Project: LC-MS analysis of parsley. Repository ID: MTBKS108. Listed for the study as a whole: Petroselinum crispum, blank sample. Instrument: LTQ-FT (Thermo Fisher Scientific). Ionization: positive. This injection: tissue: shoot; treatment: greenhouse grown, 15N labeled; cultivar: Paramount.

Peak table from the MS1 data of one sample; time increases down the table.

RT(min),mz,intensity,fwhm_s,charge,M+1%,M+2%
104.35,585.4527,3.4e4,18,1,34,-
104.38,522.3589,5.1e4,16,1,38,-
104.38,505.3429,2.5e4,16,1,25,-
104.42,487.3215,1.0e5,16,1,30,6
104.42,1047.6153,9.6e4,12,1,69,21
104.42,563.3857,8.5e4,16,1,36,6
104.42,411.2536,6.9e4,16,1,26,-
104.42,606.4167,5.7e4,14,1,41,-
104.42,592.4012,5.5e4,12,1,37,9
104.42,581.6169,3.0e4,16,-,-,-
104.42,526.2256,2.7e4,28,-,-,-
104.45,393.2430,4.1e4,14,1,30,-
104.45,527.3023,3.0e4,20,1,36,-
104.45,650.0270,2.8e4,26,-,-,-
104.45,578.4217,2.4e4,16,1,35,-
104.48,581.6054,3.2e4,44,-,-,-
104.55,565.4052,4.6e4,16,1,38,-
104.58,584.4184,4.8e4,18,1,26,-
104.61,371.2220,2.5e4,14,1,31,-
104.64,601.4226,9.5e4,36,-,-,-
104.82,806.5430,5.7e4,15,1,47,13
104.82,282.2794,3.2e4,15,-,-,-
104.89,834.5417,4.8e4,27,-,-,-
104.93,545.3038,3.1e4,10,1,37,-
104.96,508.3509,4.3e4,8,-,-,-
105.07,729.3494,1.2e5,10,-,-,-
105.12,773.3766,3.6e4,14,1,36,-
105.16,371.0834,1.0e5,9,1,3,4
105.16,542.1418,1.0e5,9,2,33,-
105.16,713.2000,4.8e4,9,2,63,-
105.16,372.0811,4.1e4,9,-,-,-
105.16,723.1964,4.0e4,9,1,21,-
105.16,565.1554,3.2e4,11,1,25,-
105.16,526.2167,2.5e4,13,-,-,-
105.19,396.0350,1.2e5,12,1,9,-
105.19,576.0986,3.7e4,12,1,20,-
105.19,581.6071,2.5e4,24,-,-,-
105.36,275.9926,4.6e4,21,1,9,-
